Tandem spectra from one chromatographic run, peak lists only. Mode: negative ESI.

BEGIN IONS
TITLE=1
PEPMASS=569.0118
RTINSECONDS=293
59.0141 8
156.9904 100
218.0202 26
254.9689 4
315.9918 5
373.0555 9
END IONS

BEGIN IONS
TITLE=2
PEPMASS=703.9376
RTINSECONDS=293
116.0701 10
156.9887 46
214.0487 100
218.0244 2
254.9711 8
312.0179 27
352.9440 11
410.0017 31
END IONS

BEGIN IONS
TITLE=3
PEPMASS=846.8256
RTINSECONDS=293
116.0716 7
156.9904 60
157.9920 5
158.9897 19
214.0487 100
254.9666 25
256.9607 11
312.0229 12
313.0264 3
352.9413 74
353.9478 5
354.9478 68
355.9518 5
356.9440 20
392.8631 3
392.8910 3
394.8765 3
410.0017 21
450.9212 22
452.9166 70
453.9189 3
454.9104 26
490.8436 12
492.8536 14
550.8965 7
552.8903 11
588.8286 9
590.8249 16
END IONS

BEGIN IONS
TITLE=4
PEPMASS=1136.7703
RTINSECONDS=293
156.9887 14
158.9862 4
158.9968 4
214.0446 6
254.9689 6
256.9629 6
352.9361 30
354.9346 9
354.9478 9
356.9360 4
410.0017 4
450.9153 70
452.9136 9
548.8931 84
590.8351 4
646.8716 100
647.8440 4
647.8762 9
743.8623 4
744.7747 4
744.8437 78
745.8450 4
842.7235 4
842.8051 41
843.8334 4
940.7818 9
940.8163 13
1038.7485 4
END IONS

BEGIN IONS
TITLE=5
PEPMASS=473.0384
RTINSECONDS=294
163.0406 3
180.0686 35
218.0285 100
220.0374 3
278.0446 3
316.0093 5
END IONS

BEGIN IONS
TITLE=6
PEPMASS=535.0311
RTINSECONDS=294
59.0120 8
116.0791 3
141.0173 39
142.9780 14
143.9693 3
156.9940 25
158.9862 3
163.0406 3
180.0648 23
218.0223 100
220.0249 3
278.0329 3
315.9993 6
437.0475 31
475.0126 8
END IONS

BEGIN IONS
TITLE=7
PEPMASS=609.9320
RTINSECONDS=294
116.0716 7
156.9904 4
158.9933 2
214.0467 12
216.0454 4
218.0223 61
315.9993 100
317.0067 5
413.9803 8
END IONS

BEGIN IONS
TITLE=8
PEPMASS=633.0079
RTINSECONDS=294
59.0152 8
116.0761 6
141.0156 41
142.9729 11
143.9626 3
156.9904 100
157.9903 3
158.9862 8
181.0656 3
214.0467 8
215.0470 3
216.0289 3
216.0496 6
218.0244 53
219.0277 3
220.0270 6
238.9942 14
240.9379 3
240.9859 6
254.9644 11
256.9652 6
315.9968 53
336.9733 8
354.9319 8
354.9425 6
415.9726 6
437.0446 16
475.0126 41
END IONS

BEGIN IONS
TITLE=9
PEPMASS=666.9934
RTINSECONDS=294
59.0109 8
116.0731 16
141.0173 23
156.9957 44
158.9827 16
176.9840 8
214.0529 23
214.0631 8
216.0475 16
218.0223 100
219.0193 8
238.9920 16
254.9644 8
271.1063 16
273.1066 8
316.0018 87
373.0636 75
374.0467 8
375.0502 8
392.8798 8
413.9546 16
437.0564 16
471.0306 39
490.8280 8
588.8353 16
END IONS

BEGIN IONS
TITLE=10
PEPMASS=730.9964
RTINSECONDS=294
59.0141 3
141.0173 38
142.0202 10
142.9713 3
142.9813 3
143.9659 3
156.9904 21
158.9791 3
218.0202 10
238.9833 10
240.9903 7
315.9993 14
317.9932 10
336.9604 17
338.9183 10
338.9623 10
352.9334 17
352.9466 10
354.9346 7
375.0665 7
376.9029 10
434.9585 7
436.9477 7
437.0534 21
473.0455 7
475.0126 100
475.9931 7
572.9827 17
END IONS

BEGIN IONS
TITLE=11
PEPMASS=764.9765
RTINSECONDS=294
141.0223 11
156.9887 17
156.9992 6
158.9862 6
214.0385 6
214.0529 6
216.0454 11
218.0202 11
218.0368 6
238.9855 6
240.9925 6
254.9711 11
271.1063 11
273.1089 6
314.0216 11
315.9943 45
335.0775 6
336.9681 11
338.9209 6
338.9623 11
352.9519 6
373.0528 36
413.9689 22
471.0367 100
475.0034 17
511.9483 11
568.9771 11
568.9972 11
END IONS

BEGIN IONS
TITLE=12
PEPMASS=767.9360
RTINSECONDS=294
156.9904 2
218.0223 11
278.0517 3
315.9993 62
317.0017 3
373.0473 2
413.9746 100
414.9702 6
475.0034 5
511.9451 45
512.9503 3
609.9223 3
END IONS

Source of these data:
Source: Homo sapiens
Acquired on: ABI Sciex 6600 TripleTOF
Preparation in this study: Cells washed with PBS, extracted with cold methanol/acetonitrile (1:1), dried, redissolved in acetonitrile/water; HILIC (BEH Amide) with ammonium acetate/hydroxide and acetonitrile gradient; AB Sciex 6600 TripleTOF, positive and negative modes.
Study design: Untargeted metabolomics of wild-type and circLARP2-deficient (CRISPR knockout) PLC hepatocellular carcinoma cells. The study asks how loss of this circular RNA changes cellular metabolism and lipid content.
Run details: genotype: circLARP2 knockout; material: Cultured cells; strain: PLC/PRF/5 (PLC) hepatocellular carcinoma cell line; chromatography: HILIC; ACQUITY UPLC BEH Amide (100 x 2.1mm,1.7um)
Dataset: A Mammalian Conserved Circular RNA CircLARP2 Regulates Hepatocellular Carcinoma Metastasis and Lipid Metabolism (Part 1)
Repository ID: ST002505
